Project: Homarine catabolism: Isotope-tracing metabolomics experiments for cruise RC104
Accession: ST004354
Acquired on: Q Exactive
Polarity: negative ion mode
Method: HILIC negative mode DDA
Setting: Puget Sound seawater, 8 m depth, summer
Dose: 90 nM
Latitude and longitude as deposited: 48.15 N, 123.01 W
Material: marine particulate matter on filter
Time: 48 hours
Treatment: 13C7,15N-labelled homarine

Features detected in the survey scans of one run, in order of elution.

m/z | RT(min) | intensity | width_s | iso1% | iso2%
336.8333 | 15.00 | 2.8e4 | 10 | - | -
96.9836 | 15.00 | 2.3e4 | 7 | - | -
129.0181 | 15.00 | 1.6e4 | 16 | - | -
85.0281 | 15.02 | 4.0e4 | 40 | - | -
117.0180 | 15.02 | 3.9e4 | 15 | - | -
89.0230 | 15.02 | 3.7e4 | 15 | - | -
173.0081 | 15.02 | 1.6e4 | 12 | - | -
215.0091 | 15.04 | 5.7e4 | 560 | - | -
125.8981 | 15.04 | 1.8e4 | 28 | - | -
145.0508 | 15.06 | 8.0e4 | 6 | - | -
133.0130 | 15.06 | 3.0e4 | 28 | - | -
97.9718 | 15.06 | 1.3e4 | 13 | - | -
121.0282 | 15.09 | 2.5e4 | 21 | - | -
165.0183 | 15.09 | 2.0e4 | 59 | - | -
175.0238 | 15.09 | 2.0e4 | 10 | - | -
248.9728 | 15.11 | 1.7e4 | 33 | - | -
199.1695 | 15.11 | 1.7e4 | 30 | - | -
112.0391 | 15.11 | 1.3e4 | 13 | - | -
256.8764 | 15.13 | 3.4e4 | 16 | - | -
259.0220 | 15.13 | 1.5e4 | 36 | - | -
128.9668 | 15.15 | 2.4e4 | 19 | - | -
238.8782 | 15.17 | 3.7e4 | 32 | - | -
312.8466 | 15.17 | 1.5e4 | 39 | - | -
270.0654 | 15.17 | 1.3e4 | 35 | - | -
136.0504 | 15.19 | 9.7e4 | 14 | - | -
131.0351 | 15.19 | 7.8e4 | 6 | - | -
163.0615 | 15.19 | 7.1e4 | 6 | - | -
107.0238 | 15.19 | 7.0e4 | 6 | - | -
107.0431 | 15.19 | 6.9e4 | 6 | - | -
108.0190 | 15.19 | 4.9e4 | 6 | - | -
159.0666 | 15.19 | 4.4e4 | 21 | - | -
177.0772 | 15.19 | 3.3e4 | 5 | - | -
113.0343 | 15.19 | 3.1e4 | 12 | - | -
146.0712 | 15.19 | 2.7e4 | 12 | - | -
104.0241 | 15.19 | 2.2e4 | 8 | - | -
89.0132 | 15.19 | 2.1e4 | 11 | - | -
84.0190 | 15.19 | 2.0e4 | 5 | - | -
173.0824 | 15.19 | 2.0e4 | 16 | - | -
139.0501 | 15.19 | 1.8e4 | 15 | - | -
123.0187 | 15.19 | 1.8e4 | 13 | - | -
150.0298 | 15.19 | 1.6e4 | 15 | - | -
127.0501 | 15.19 | 1.5e4 | 19 | - | -
165.0771 | 15.19 | 1.5e4 | 46 | - | -
171.1381 | 15.19 | 1.4e4 | 17 | - | -
174.0662 | 15.19 | 1.4e4 | 10 | - | -
140.0454 | 15.19 | 1.2e4 | 32 | - | -
93.0081 | 15.21 | 2.9e4 | 17 | - | -
215.0819 | 15.21 | 2.2e4 | 42 | - | -
95.0602 | 15.21 | 1.3e4 | 14 | - | -
160.9532 | 15.23 | 2.0e4 | 90 | - | -
296.8689 | 15.23 | 1.9e4 | 52 | - | -
164.0455 | 15.23 | 1.7e4 | 10 | - | -
194.9297 | 15.25 | 7.5e4 | 97 | - | -
212.1323 | 15.25 | 2.8e4 | 9 | - | -
61.0167 | 15.28 | 7.2e4 | 14 | - | -
211.9118 | 15.28 | 3.5e4 | 9 | - | -
218.8935 | 15.28 | 1.6e4 | 21 | - | -
130.0398 | 15.30 | 7.6e4 | 5 | - | -
131.0351 | 15.30 | 7.1e4 | 4 | - | -
133.0508 | 15.30 | 6.6e4 | 12 | - | -
121.0394 | 15.30 | 5.2e4 | 5 | - | -
171.0667 | 15.30 | 4.5e4 | 6 | - | -
119.0238 | 15.30 | 3.6e4 | 14 | - | -
175.0616 | 15.30 | 3.6e4 | 19 | - | -
116.0241 | 15.30 | 2.8e4 | 10 | - | -
144.0556 | 15.30 | 2.6e4 | 10 | - | -
187.0615 | 15.30 | 2.6e4 | 10 | - | -
172.0619 | 15.30 | 2.3e4 | 6 | - | -
216.0883 | 15.30 | 2.2e4 | 8 | - | -
135.0552 | 15.30 | 2.0e4 | 13 | - | -
190.0725 | 15.30 | 1.9e4 | 18 | - | -
120.0190 | 15.30 | 1.8e4 | 27 | - | -
166.0612 | 15.30 | 1.6e4 | 16 | - | -
96.9760 | 15.32 | 3.9e4 | 10 | - | -
158.9335 | 15.32 | 2.1e4 | 40 | - | -
61.0005 | 15.34 | 9.5e4 | 12 | - | -
192.9092 | 15.34 | 3.0e4 | 89 | - | -
212.2382 | 15.34 | 1.9e4 | 6 | - | -
97.2058 | 15.36 | 1.6e4 | 19 | - | -
61.0365 | 15.36 | 1.6e4 | 10 | - | -
121.0281 | 15.38 | 2.6e4 | 7 | - | -
212.0189 | 15.38 | 1.9e4 | 5 | - | -
96.7126 | 15.38 | 1.5e4 | 12 | - | -
137.9396 | 15.40 | 5.9e4 | 17 | - | -
211.9085 | 15.40 | 1.4e4 | 33 | - | -
133.0588 | 15.40 | 1.2e4 | 8 | - | -
254.8560 | 15.42 | 1.7e4 | 43 | - | -
238.8695 | 15.42 | 1.4e4 | 9 | - | -
145.0508 | 15.44 | 7.6e4 | 12 | - | -
356.8237 | 15.44 | 1.6e4 | 39 | - | -
94.9917 | 15.47 | 4.9e4 | 32 | - | -
196.9274 | 15.47 | 2.5e4 | 46 | - | -
178.9291 | 15.47 | 1.2e4 | 28 | - | -
131.0350 | 15.51 | 5.4e4 | 12 | - | -
121.0282 | 15.51 | 2.6e4 | 12 | - | -
61.1153 | 15.51 | 2.6e4 | 7 | - | -
96.9525 | 15.51 | 2.2e4 | 14 | - | -
114.9004 | 15.51 | 1.5e4 | 24 | - | -
84.0190 | 15.51 | 1.4e4 | 36 | - | -
104.0244 | 15.51 | 1.3e4 | 7 | - | -
96.9104 | 15.53 | 2.0e4 | 14 | - | -
212.1227 | 15.53 | 1.6e4 | 29 | - | -
96.9760 | 15.56 | 3.7e4 | 17 | - | -
134.9597 | 15.56 | 1.9e4 | 30 | - | -
217.8970 | 15.56 | 1.3e4 | 14 | - | -
61.0005 | 15.57 | 9.7e4 | 5 | - | -
98.9477 | 15.57 | 2.1e4 | 33 | - | -
228.0693 | 15.62 | 2.0e4 | 33 | - | -
118.0033 | 15.62 | 1.2e4 | 36 | - | -
94.9916 | 15.64 | 5.6e4 | 6 | - | -
284.2672 | 15.64 | 1.6e4 | 26 | - | -
176.9316 | 15.66 | 6.7e4 | 124 | - | -
212.0168 | 15.66 | 3.2e4 | 28 | - | -
121.0281 | 15.66 | 2.2e4 | 11 | - | -
156.9383 | 15.68 | 1.4e4 | 54 | - | -
61.1150 | 15.70 | 8.9e4 | 10 | - | -
211.2788 | 15.70 | 4.5e4 | 10 | - | -
254.9182 | 15.70 | 1.6e4 | 20 | - | -
61.0254 | 15.70 | 1.5e4 | 7 | - | -
102.9874 | 15.70 | 1.4e4 | 53 | - | -
151.0614 | 15.70 | 1.3e4 | 11 | - | -
61.0167 | 15.73 | 9.9e4 | 18 | - | -
166.0533 | 15.73 | 4.4e4 | 221 | - | -
276.8795 | 15.73 | 1.9e4 | 26 | - | -
242.9040 | 15.73 | 1.5e4 | 47 | - | -
90.9322 | 15.73 | 1.2e4 | 42 | - | -
137.9396 | 15.75 | 4.3e4 | 9 | - | -
117.0193 | 15.76 | 1.6e4 | 18 | - | -
94.0033 | 15.76 | 1.5e4 | 13 | - | -
131.0350 | 15.78 | 6.5e4 | 7 | - | -
150.0661 | 15.78 | 5.2e4 | 18 | - | -
159.0665 | 15.78 | 3.8e4 | 8 | - | -
268.8983 | 15.78 | 3.0e4 | 70 | - | -
146.0712 | 15.78 | 2.7e4 | 12 | - | -
96.9104 | 15.78 | 2.1e4 | 15 | - | -
292.9133 | 15.78 | 1.8e4 | 122 | - | -
216.0882 | 15.78 | 1.4e4 | 18 | - | -
173.0459 | 15.81 | 2.2e4 | 7 | - | -
161.0822 | 15.81 | 1.6e4 | 9 | - | -
135.0300 | 15.81 | 1.4e4 | 19 | - | -
253.9215 | 15.81 | 1.4e4 | 43 | - | -
201.0772 | 15.81 | 1.3e4 | 8 | - | -
157.0100 | 15.81 | 1.2e4 | 8 | - | -
156.0555 | 15.83 | 1.6e4 | 19 | - | -
164.0819 | 15.83 | 1.2e4 | 11 | - | -
234.9225 | 15.85 | 3.2e4 | 69 | - | -
210.9073 | 15.90 | 5.9e4 | 102 | - | -
177.9323 | 15.90 | 1.2e4 | 42 | - | -
188.9534 | 15.92 | 2.9e4 | 36 | - | -
293.1756 | 15.92 | 1.6e4 | 51 | - | -
211.2787 | 15.94 | 5.2e4 | 11 | - | -
96.9760 | 15.94 | 4.0e4 | 52 | - | -
212.1306 | 15.94 | 3.5e4 | 27 | - | -
61.0021 | 15.94 | 1.9e4 | 71 | - | -
238.9480 | 15.94 | 1.2e4 | 13 | - | -
61.1150 | 15.96 | 9.8e4 | 8 | - | -
61.0167 | 15.96 | 8.8e4 | 12 | - | -
212.8743 | 15.96 | 5.3e4 | 11 | - | -
212.1322 | 15.96 | 3.2e4 | 21 | - | -
61.0256 | 15.96 | 1.7e4 | 18 | - | -
63.9912 | 15.96 | 1.5e4 | 17 | - | -
121.0282 | 15.98 | 2.5e4 | 17 | - | -
194.9050 | 15.98 | 2.0e4 | 59 | - | -
216.0758 | 15.98 | 1.2e4 | 19 | - | -
137.9396 | 16.00 | 3.7e4 | 39 | - | -
252.9207 | 16.00 | 3.0e4 | 84 | - | -
212.1227 | 16.00 | 2.3e4 | 51 | - | -
226.8850 | 16.00 | 1.6e4 | 89 | - | -
211.7862 | 16.00 | 1.5e4 | 15 | - | -
308.8909 | 16.02 | 2.1e4 | 35 | - | -
248.9727 | 16.04 | 1.4e4 | 23 | - | -
99.9244 | 16.06 | 3.3e4 | 67 | - | -
61.0360 | 16.06 | 3.1e4 | 26 | - | -
280.9051 | 16.06 | 1.6e4 | 5 | - | -
228.0882 | 16.06 | 1.2e4 | 5 | - | -
133.0507 | 16.09 | 6.5e4 | 26 | - | -
107.0237 | 16.09 | 6.2e4 | 7 | - | -
108.0383 | 16.09 | 1.8e4 | 29 | - | -
184.0064 | 16.09 | 1.8e4 | 18 | - | -
254.9182 | 16.09 | 1.2e4 | 22 | - | -
100.9448 | 16.09 | 1.2e4 | 10 | - | -
131.0350 | 16.11 | 7.1e4 | 12 | - | -
118.0397 | 16.11 | 6.1e4 | 18 | - | -
187.0616 | 16.11 | 2.6e4 | 14 | - | -
139.0500 | 16.11 | 1.9e4 | 24 | - | -
141.0002 | 16.14 | 5.6e4 | 6 | - | -
125.0343 | 16.14 | 3.8e4 | 15 | - | -
96.0553 | 16.14 | 3.4e4 | 20 | - | -
84.0190 | 16.14 | 1.9e4 | 12 | - | -
174.0662 | 16.14 | 1.3e4 | 41 | - | -
93.0080 | 16.16 | 3.9e4 | 17 | - | -
134.9598 | 16.16 | 2.1e4 | 19 | - | -
104.0240 | 16.16 | 1.4e4 | 26 | - | -
61.0004 | 16.17 | 1.0e5 | 7 | - | -
121.0506 | 16.17 | 7.2e4 | 26 | - | -
78.9577 | 16.17 | 2.1e4 | 45 | - | -
215.9929 | 16.17 | 1.9e4 | 47 | - | -
184.0619 | 16.17 | 1.5e4 | 22 | - | -
352.8678 | 16.17 | 1.4e4 | 8 | - | -
201.0772 | 16.17 | 1.3e4 | 17 | - | -
211.2790 | 16.19 | 3.7e4 | 12 | - | -
165.0771 | 16.19 | 1.9e4 | 47 | - | -
158.0460 | 16.19 | 1.8e4 | 26 | - | -
132.0191 | 16.19 | 1.6e4 | 35 | - | -
178.0611 | 16.19 | 1.5e4 | 24 | - | -
122.9662 | 16.19 | 1.5e4 | 37 | - | -
200.0932 | 16.19 | 1.5e4 | 10 | - | -
137.0457 | 16.19 | 1.4e4 | 17 | - | -
191.0930 | 16.19 | 1.4e4 | 11 | - | -
141.0293 | 16.19 | 1.2e4 | 27 | - | -
149.9615 | 16.21 | 3.4e4 | 48 | - | -
141.0002 | 16.23 | 6.2e4 | 8 | - | -
117.9274 | 16.23 | 2.4e4 | 28 | - | -
61.1153 | 16.23 | 1.5e4 | 13 | - | -
156.0555 | 16.23 | 1.4e4 | 30 | - | -
143.9144 | 16.26 | 3.5e4 | 48 | - | -
121.0281 | 16.28 | 3.2e4 | 9 | - | -
92.9742 | 16.30 | 1.5e4 | 98 | - | -
131.0350 | 16.34 | 8.4e4 | 7 | - | -
124.0503 | 16.34 | 8.4e4 | 24 | - | -
157.0508 | 16.34 | 7.0e4 | 7 | - | -
138.0661 | 16.34 | 6.1e4 | 6 | - | -
108.0190 | 16.34 | 5.8e4 | 7 | - | -
211.9112 | 16.34 | 5.4e4 | 9 | - | -
175.0615 | 16.34 | 5.1e4 | 24 | - | -
177.0772 | 16.34 | 4.9e4 | 5 | - | -
212.2360 | 16.34 | 4.5e4 | 9 | - | -
149.0457 | 16.34 | 3.7e4 | 24 | - | -
152.0454 | 16.34 | 3.5e4 | 7 | - | -
150.0297 | 16.34 | 3.0e4 | 7 | - | -
212.1320 | 16.34 | 2.9e4 | 18 | - | -
173.0823 | 16.34 | 2.8e4 | 10 | - | -
202.0726 | 16.34 | 2.4e4 | 22 | - | -
135.0300 | 16.34 | 2.3e4 | 20 | - | -
96.9103 | 16.34 | 2.3e4 | 10 | - | -
69.0081 | 16.34 | 2.1e4 | 19 | - | -
160.0618 | 16.34 | 2.1e4 | 28 | - | -
216.0882 | 16.34 | 2.0e4 | 24 | - | -
135.0664 | 16.34 | 1.9e4 | 26 | - | -
117.0193 | 16.34 | 1.9e4 | 20 | - | -
107.0366 | 16.34 | 1.7e4 | 44 | - | -
115.0500 | 16.34 | 1.7e4 | 7 | - | -
185.0824 | 16.34 | 1.6e4 | 26 | - | -
188.0567 | 16.34 | 1.2e4 | 22 | - | -
61.1149 | 16.36 | 6.8e4 | 25 | - | -
352.8681 | 16.36 | 1.4e4 | 9 | - | -
141.0002 | 16.38 | 6.6e4 | 10 | - | -
117.0908 | 16.38 | 1.4e4 | 22 | - | -
211.7863 | 16.38 | 1.3e4 | 10 | - | -
131.0350 | 16.40 | 4.7e4 | 9 | - | -
121.0281 | 16.40 | 3.2e4 | 10 | - | -
212.2381 | 16.40 | 2.6e4 | 51 | - | -
227.2009 | 16.40 | 1.4e4 | 17 | - | -
157.0104 | 16.40 | 1.3e4 | 11 | - | -
248.9728 | 16.42 | 1.4e4 | 15 | - | -
211.9116 | 16.44 | 4.8e4 | 24 | - | -
212.0173 | 16.44 | 3.8e4 | 35 | - | -
149.0457 | 16.51 | 2.7e4 | 14 | - | -
94.0033 | 16.51 | 1.8e4 | 14 | - | -
245.9134 | 16.51 | 1.6e4 | 18 | - | -
253.9020 | 16.51 | 1.6e4 | 17 | - | -
76.0027 | 16.55 | 1.3e4 | 11 | - | -
90.9322 | 16.57 | 1.4e4 | 57 | - | -
131.0350 | 16.59 | 5.4e4 | 17 | - | -
212.1238 | 16.59 | 1.5e4 | 11 | - | -
102.9873 | 16.63 | 1.6e4 | 81 | - | -
125.8990 | 16.63 | 1.5e4 | 41 | - | -
221.1538 | 16.63 | 1.3e4 | 18 | - | -
98.0233 | 16.65 | 5.3e4 | 118 | - | -
212.0171 | 16.65 | 3.2e4 | 48 | - | -
151.0502 | 16.65 | 1.9e4 | 5 | - | -
145.0508 | 16.68 | 8.5e4 | 7 | - | -
141.0002 | 16.70 | 7.0e4 | 35 | - | -
212.8745 | 16.70 | 5.1e4 | 7 | - | -
209.0085 | 16.70 | 5.1e4 | 29 | - | -
211.2787 | 16.70 | 4.7e4 | 28 | - | -
121.0281 | 16.70 | 3.1e4 | 7 | - | -
234.9225 | 16.70 | 2.6e4 | 40 | - | -
157.0107 | 16.70 | 1.3e4 | 17 | - | -
61.1151 | 16.72 | 9.1e4 | 6 | - | -
131.0813 | 16.75 | 2.6e4 | 27 | - | -
78.9175 | 16.77 | 4.4e4 | 19 | - | -
165.0183 | 16.77 | 2.6e4 | 37 | - | -
116.9582 | 16.77 | 1.8e4 | 78 | - | -
171.1380 | 16.84 | 1.4e4 | 47 | - | -
212.3614 | 16.84 | 1.2e4 | 9 | - | -
145.0508 | 16.86 | 9.4e4 | 9 | - | -
131.0350 | 16.86 | 5.8e4 | 9 | - | -
96.9103 | 16.86 | 2.6e4 | 21 | - | -
135.9814 | 16.86 | 1.8e4 | 17 | - | -
253.9022 | 16.86 | 1.3e4 | 14 | - | -
293.1755 | 16.88 | 1.8e4 | 26 | - | -
117.0193 | 16.88 | 1.8e4 | 24 | - | -
183.0666 | 16.88 | 1.4e4 | 24 | - | -
61.1150 | 16.91 | 6.9e4 | 11 | - | -
211.2788 | 16.91 | 3.9e4 | 8 | - | -
322.9178 | 16.91 | 1.2e4 | 21 | - | -
314.8806 | 16.96 | 2.6e4 | 61 | - | -
84.0270 | 16.96 | 1.8e4 | 40 | - | -
122.9663 | 16.96 | 1.6e4 | 48 | - | -
61.0166 | 17.01 | 9.9e4 | 9 | - | -
131.0350 | 17.01 | 6.8e4 | 5 | - | -
116.0339 | 17.01 | 1.7e4 | 16 | - | -
193.0721 | 17.01 | 1.2e4 | 10 | - | -
61.0168 | 17.03 | 7.2e4 | 19 | - | -
211.9117 | 17.03 | 4.8e4 | 8 | - | -
206.1622 | 17.03 | 1.7e4 | 125 | - | -
104.0240 | 17.03 | 1.5e4 | 5 | - | -
212.2383 | 17.03 | 1.5e4 | 8 | - | -
174.0774 | 17.03 | 1.2e4 | 23 | - | -
121.0506 | 17.05 | 6.6e4 | 26 | - | -
121.0281 | 17.05 | 2.4e4 | 15 | - | -
61.0179 | 17.07 | 5.2e4 | 8 | - | -
61.1150 | 17.09 | 8.5e4 | 9 | - | -
105.9346 | 17.09 | 1.6e4 | 31 | - | -
211.0663 | 17.09 | 1.3e4 | 39 | - | -
221.1538 | 17.09 | 1.3e4 | 17 | - | -
94.0033 | 17.11 | 2.7e4 | 14 | - | -
135.0300 | 17.11 | 1.8e4 | 18 | - | -
67.0288 | 17.11 | 1.5e4 | 21 | - | -
224.9269 | 17.11 | 1.3e4 | 12 | - | -
118.0033 | 17.14 | 1.6e4 | 34 | - | -
121.0280 | 17.15 | 2.3e4 | 5 | - | -
129.0544 | 17.15 | 2.0e4 | 207 | - | -
136.9483 | 17.15 | 2.0e4 | 85 | - | -
137.9396 | 17.15 | 1.8e4 | 18 | - | -
194.9297 | 17.17 | 4.4e4 | 58 | - | -
90.0084 | 17.17 | 3.4e4 | 18 | - | -
162.0774 | 17.17 | 1.5e4 | 14 | - | -
131.0350 | 17.20 | 1.0e5 | 12 | - | -
212.0179 | 17.20 | 4.2e4 | 9 | - | -
187.0616 | 17.20 | 3.0e4 | 20 | - | -
203.9282 | 17.20 | 1.7e4 | 20 | - | -
185.0823 | 17.20 | 1.5e4 | 22 | - | -
147.0300 | 17.20 | 1.2e4 | 18 | - | -
130.0398 | 17.22 | 9.5e4 | 25 | - | -
150.0661 | 17.22 | 8.6e4 | 46 | - | -
149.0457 | 17.22 | 4.8e4 | 13 | - | -
172.0618 | 17.22 | 4.1e4 | 14 | - | -
135.0551 | 17.22 | 3.3e4 | 15 | - | -
133.0588 | 17.22 | 2.4e4 | 15 | - | -
188.0568 | 17.22 | 1.8e4 | 16 | - | -
142.0398 | 17.22 | 1.8e4 | 11 | - | -
179.0565 | 17.22 | 1.8e4 | 33 | - | -
191.0565 | 17.22 | 1.7e4 | 27 | - | -
156.0556 | 17.22 | 1.7e4 | 13 | - | -
115.0288 | 17.22 | 1.6e4 | 9 | - | -
225.0885 | 17.22 | 1.4e4 | 14 | - | -
191.0930 | 17.22 | 1.3e4 | 22 | - | -
69.0081 | 17.24 | 2.9e4 | 24 | - | -
76.9866 | 17.24 | 2.8e4 | 18 | - | -
212.1237 | 17.24 | 1.9e4 | 15 | - | -
94.0397 | 17.24 | 1.5e4 | 19 | - | -
270.0653 | 17.24 | 1.5e4 | 32 | - | -
220.9157 | 17.24 | 1.4e4 | 15 | - | -
149.0538 | 17.24 | 1.3e4 | 12 | - | -
61.9980 | 17.26 | 3.3e4 | 15 | - | -
196.9274 | 17.26 | 1.4e4 | 8 | - | -
212.0272 | 17.26 | 1.3e4 | 9 | - | -
125.0707 | 17.26 | 1.3e4 | 65 | - | -
157.0104 | 17.26 | 1.2e4 | 14 | - | -
212.2362 | 17.29 | 3.7e4 | 6 | - | -
158.0461 | 17.29 | 1.6e4 | 23 | - | -
228.0882 | 17.29 | 1.4e4 | 22 | - | -
71.0125 | 17.29 | 1.3e4 | 11 | - | -
131.0350 | 17.31 | 7.0e4 | 6 | - | -
66.0084 | 17.31 | 6.1e4 | 9 | - | -
135.0664 | 17.31 | 1.6e4 | 17 | - | -
67.0288 | 17.31 | 1.3e4 | 13 | - | -
121.0281 | 17.33 | 3.1e4 | 9 | - | -
212.0160 | 17.35 | 3.6e4 | 9 | - | -
61.0134 | 17.37 | 2.1e4 | 32 | - | -
63.9912 | 17.37 | 1.4e4 | 34 | - | -
141.0002 | 17.39 | 8.2e4 | 25 | - | -
212.8742 | 17.39 | 5.5e4 | 8 | - | -
212.1317 | 17.39 | 4.1e4 | 19 | - | -
61.0360 | 17.39 | 3.7e4 | 39 | - | -
212.0253 | 17.39 | 2.0e4 | 64 | - | -
183.0666 | 17.39 | 1.4e4 | 16 | - | -
212.3615 | 17.39 | 1.4e4 | 19 | - | -
215.0819 | 17.41 | 1.9e4 | 90 | - | -
131.0350 | 17.43 | 6.0e4 | 7 | - | -
138.9364 | 17.43 | 2.3e4 | 28 | - | -
283.8795 | 17.46 | 2.4e4 | 13 | - | -
93.0163 | 17.46 | 2.0e4 | 26 | - | -
316.9009 | 17.46 | 1.5e4 | 60 | - | -
216.0757 | 17.46 | 1.3e4 | 11 | - | -
61.0171 | 17.48 | 8.0e4 | 10 | - | -
121.0281 | 17.48 | 2.7e4 | 14 | - | -
308.8909 | 17.48 | 1.5e4 | 17 | - | -
273.9247 | 17.48 | 1.3e4 | 18 | - | -
150.9583 | 17.49 | 4.9e4 | 74 | - | -
211.9110 | 17.49 | 4.4e4 | 9 | - | -
146.0235 | 17.49 | 2.2e4 | 14 | - | -
152.9824 | 17.49 | 1.4e4 | 29 | - | -
160.9483 | 17.49 | 1.3e4 | 7 | - | -
61.0021 | 17.51 | 1.9e4 | 42 | - | -
199.1694 | 17.51 | 1.4e4 | 46 | - | -
212.2381 | 17.53 | 2.3e4 | 29 | - | -
157.0104 | 17.53 | 1.5e4 | 19 | - | -
